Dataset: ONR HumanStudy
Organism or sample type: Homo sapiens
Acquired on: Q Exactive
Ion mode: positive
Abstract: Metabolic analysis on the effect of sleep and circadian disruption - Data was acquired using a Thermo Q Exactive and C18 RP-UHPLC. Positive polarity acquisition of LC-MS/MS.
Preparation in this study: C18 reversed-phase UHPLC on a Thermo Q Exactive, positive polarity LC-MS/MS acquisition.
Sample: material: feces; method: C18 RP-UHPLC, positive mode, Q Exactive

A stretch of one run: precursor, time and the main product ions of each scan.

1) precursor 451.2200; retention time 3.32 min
81.0699	441
89.0596	523
93.0700	449
95.0499	450
95.0853	504
99.0440	874
107.0854	495
109.0648	492
111.0803	599
123.0803	695
125.0960	999
135.0804	488
149.0980	516
153.0909	572
165.0908	521
189.1143	495
213.1147	547
227.1271	548
245.1374	469
335.1499	868
335.1873	971
433.2702	494

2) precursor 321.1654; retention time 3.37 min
81.0698	504
93.0698	507
95.0490	713
95.0854	614
97.0656	415
99.0439	999
107.0491	415
107.0866	465
109.0647	781
111.0816	440
119.0856	419
123.0820	709
125.0963	407
127.0754	396
135.0821	959
137.0597	383
137.0959	437
149.0981	416
159.1191	389
161.0959	416
303.1628	525
305.1784	562

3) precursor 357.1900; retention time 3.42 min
81.0699	693
93.0698	639
95.0490	556
95.0854	824
99.0439	982
107.0854	741
109.0647	562
111.0803	596
123.0804	944
125.0598	510
125.0960	999
127.1116	533
137.0597	657
137.0961	504
139.0752	539
141.0911	493
153.0906	679
155.1063	587
165.0909	877
183.1013	979
305.1780	548
323.1841	713

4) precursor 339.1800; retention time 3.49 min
81.0699	380
93.0698	307
95.0491	282
95.0854	347
97.0648	343
99.0440	460
107.0865	458
109.0646	373
111.0804	323
121.1014	286
123.0804	428
125.0961	394
135.0805	413
137.0961	290
139.0755	280
149.0979	312
153.0910	383
167.0724	324
303.1627	457
305.1789	304
321.1734	369
339.1831	999

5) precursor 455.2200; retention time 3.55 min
81.0701	501
93.0697	464
95.0490	463
95.0855	526
99.0440	763
107.0854	596
109.0649	617
109.1010	434
111.0804	517
121.1011	583
123.0817	623
125.0600	435
125.0962	999
127.0751	469
133.1015	447
135.0804	472
139.0754	441
149.0959	717
153.0912	585
167.1067	446
183.1015	620
227.1311	445

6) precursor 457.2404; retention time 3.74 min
81.0698	464
83.0855	685
93.0698	430
95.0853	623
97.1011	579
99.0440	885
107.0854	674
109.0647	419
109.1012	465
111.0802	730
121.1010	518
123.0802	503
125.0960	999
133.1011	594
149.0958	487
163.1112	439
167.1064	662
213.1149	548
227.1268	643
261.0416	608
384.1228	481
447.3474	455

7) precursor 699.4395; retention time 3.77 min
229.0783	111
247.0892	45
269.1100	114
333.1725	93
351.1906	95
369.1492	51
369.1938	999
370.1968	204
387.2044	263
388.2156	57

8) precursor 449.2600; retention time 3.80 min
81.0699	83
95.0491	105
95.0852	117
97.0646	86
99.0439	161
107.0854	136
109.0647	104
109.1009	83
119.0870	104
121.1014	84
123.0803	139
125.0960	184
135.0806	92
137.0962	83
149.0961	90
151.0746	79
165.0905	86
183.1011	83
189.1142	80
227.1272	134
333.1722	127
449.2596	999

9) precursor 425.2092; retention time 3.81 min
71.0493	474
93.0699	476
95.0855	801
97.0649	488
99.0441	997
107.0854	733
109.0659	710
109.1011	406
111.0805	437
121.1011	462
123.0805	729
125.0959	817
135.0805	665
137.0964	532
139.0754	448
149.0978	495
165.0908	504
181.0838	999
183.1040	442
209.1159	575
211.0948	513
267.1242	485

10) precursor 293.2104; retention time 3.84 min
67.0545	517
71.0857	645
81.0698	923
93.0697	776
95.0854	999
97.0647	479
99.0803	692
107.0854	966
109.1010	811
119.0855	739
121.1011	565
123.0803	605
125.0597	666
125.0962	644
133.1012	740
137.0962	721
147.1168	534
149.0959	809
151.1116	599
165.0907	467
275.2040	825
277.2197	591

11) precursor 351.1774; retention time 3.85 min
81.0697	31
85.0648	36
93.0697	36
95.0854	65
99.0439	67
99.0802	30
107.0854	39
109.0646	37
109.1012	31
111.0804	39
119.0855	31
121.0647	28
121.1014	35
123.0803	56
125.0960	30
133.1011	32
135.0820	36
137.0963	33
149.0959	28
209.1170	43
333.2096	39
351.1824	999

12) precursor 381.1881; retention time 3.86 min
71.0492	111
81.0699	99
93.0697	124
95.0490	100
95.0855	146
97.0646	87
99.0439	205
99.0803	100
107.0854	143
109.0646	122
111.0816	86
119.0853	92
121.1012	90
123.0803	126
125.0594	90
125.0961	138
135.0804	122
137.0597	102
137.0960	100
149.0964	108
165.0912	105
381.1932	999
